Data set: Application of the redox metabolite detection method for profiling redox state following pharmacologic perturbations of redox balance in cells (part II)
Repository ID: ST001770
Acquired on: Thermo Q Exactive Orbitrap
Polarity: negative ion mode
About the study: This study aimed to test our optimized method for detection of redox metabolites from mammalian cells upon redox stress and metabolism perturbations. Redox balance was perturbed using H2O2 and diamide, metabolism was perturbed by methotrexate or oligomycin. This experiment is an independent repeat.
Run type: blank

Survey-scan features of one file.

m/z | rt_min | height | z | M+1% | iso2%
231.176 | 3.17 | 1.5e4 | - | - | -
187.134 | 3.19 | 2.9e4 | - | - | -
227.093 | 3.19 | 2.9e4 | - | - | -
206.163 | 3.19 | 2.4e4 | - | - | -
166.041 | 3.19 | 2.2e4 | - | - | -
170.102 | 3.19 | 2.0e4 | - | - | -
240.871 | 3.19 | 2.0e4 | - | - | -
336.868 | 3.19 | 1.5e4 | - | - | -
252.944 | 3.19 | 1.4e4 | - | - | -
255.124 | 3.21 | 1.4e4 | - | - | -
126.020 | 3.22 | 2.3e4 | - | - | -
100.004 | 3.22 | 2.0e4 | - | - | -
434.844 | 3.22 | 1.6e4 | - | - | -
266.151 | 3.22 | 1.4e4 | - | - | -
197.155 | 3.26 | 2.9e4 | - | - | -
240.144 | 3.26 | 2.6e4 | - | - | -
221.182 | 3.26 | 2.2e4 | - | - | -
149.061 | 3.26 | 2.2e4 | - | - | -
257.239 | 3.26 | 2.1e4 | - | - | -
311.296 | 3.26 | 1.9e4 | - | - | -
239.202 | 3.26 | 1.9e4 | - | - | -
116.940 | 3.26 | 1.9e4 | - | - | -
264.908 | 3.26 | 1.6e4 | - | - | -
224.166 | 3.26 | 1.6e4 | - | - | -
429.323 | 3.26 | 1.5e4 | - | - | -
241.057 | 3.26 | 1.5e4 | - | - | -
255.240 | 3.26 | 1.4e4 | - | - | -
194.952 | 3.30 | 3.2e4 | - | - | -
215.129 | 3.30 | 2.8e4 | - | - | -
139.040 | 3.30 | 2.6e4 | - | - | -
182.964 | 3.30 | 2.4e4 | - | - | -
260.929 | 3.30 | 1.9e4 | - | - | -
100.040 | 3.30 | 1.8e4 | - | - | -
233.191 | 3.30 | 1.6e4 | - | - | -
261.134 | 3.30 | 1.4e4 | - | - | -
330.922 | 3.30 | 1.4e4 | - | - | -
379.882 | 3.30 | 1.3e4 | - | - | -
252.091 | 3.30 | 1.3e4 | - | - | -
226.181 | 3.32 | 2.0e4 | - | - | -
307.213 | 3.33 | 2.4e4 | - | - | -
188.093 | 3.33 | 2.4e4 | - | - | -
115.007 | 3.33 | 2.0e4 | - | - | -
227.165 | 3.33 | 2.0e4 | - | - | -
241.181 | 3.33 | 2.0e4 | - | - | -
365.177 | 3.33 | 1.9e4 | - | - | -
242.104 | 3.33 | 1.7e4 | - | - | -
295.207 | 3.33 | 1.7e4 | - | - | -
313.175 | 3.33 | 1.6e4 | - | - | -
219.114 | 3.33 | 1.6e4 | - | - | -
223.109 | 3.33 | 1.6e4 | - | - | -
235.182 | 3.33 | 1.6e4 | - | - | -
298.247 | 3.33 | 1.5e4 | - | - | -
297.280 | 3.33 | 1.5e4 | - | - | -
313.910 | 3.37 | 2.6e4 | - | - | -
200.958 | 3.37 | 2.3e4 | - | - | -
173.046 | 3.37 | 2.2e4 | - | - | -
299.044 | 3.37 | 2.2e4 | - | - | -
360.889 | 3.37 | 2.2e4 | - | - | -
121.066 | 3.37 | 2.2e4 | - | - | -
298.914 | 3.37 | 2.2e4 | - | - | -
251.148 | 3.37 | 2.1e4 | - | - | -
158.073 | 3.37 | 2.0e4 | - | - | -
323.170 | 3.37 | 1.7e4 | - | - | -
309.280 | 3.37 | 1.6e4 | - | - | -
127.051 | 3.37 | 1.6e4 | - | - | -
490.303 | 3.37 | 1.4e4 | - | - | -
353.216 | 3.37 | 1.3e4 | - | - | -
137.987 | 3.41 | 2.7e4 | - | - | -
105.056 | 3.41 | 2.4e4 | - | - | -
243.180 | 3.41 | 1.9e4 | - | - | -
522.323 | 3.41 | 1.9e4 | - | - | -
166.062 | 3.41 | 1.8e4 | - | - | -
291.025 | 3.41 | 1.7e4 | - | - | -
395.152 | 3.44 | 2.4e4 | - | - | -
213.067 | 3.44 | 2.2e4 | - | - | -
149.010 | 3.44 | 1.9e4 | - | - | -
182.989 | 3.44 | 1.7e4 | - | - | -
183.139 | 3.48 | 2.7e4 | - | - | -
153.031 | 3.48 | 2.1e4 | - | - | -
367.359 | 3.48 | 2.1e4 | - | - | -
213.077 | 3.48 | 2.1e4 | - | - | -
257.176 | 3.48 | 1.9e4 | - | - | -
135.030 | 3.48 | 1.7e4 | - | - | -
371.967 | 3.48 | 1.6e4 | - | - | -
293.195 | 3.48 | 1.6e4 | - | - | -
327.218 | 3.48 | 1.4e4 | - | - | -
462.995 | 3.48 | 1.4e4 | - | - | -
93.018 | 3.52 | 2.9e4 | - | - | -
255.160 | 3.52 | 1.8e4 | - | - | -
158.090 | 3.52 | 1.4e4 | - | - | -
224.931 | 3.55 | 3.0e4 | - | - | -
492.872 | 3.55 | 2.4e4 | - | - | -
260.929 | 3.55 | 2.2e4 | - | - | -
254.076 | 3.55 | 2.1e4 | - | - | -
123.045 | 3.55 | 2.0e4 | - | - | -
284.867 | 3.55 | 1.9e4 | - | - | -
396.867 | 3.55 | 1.8e4 | - | - | -
255.240 | 3.55 | 1.7e4 | - | - | -
100.004 | 3.55 | 1.6e4 | - | - | -
445.318 | 3.55 | 1.6e4 | - | - | -
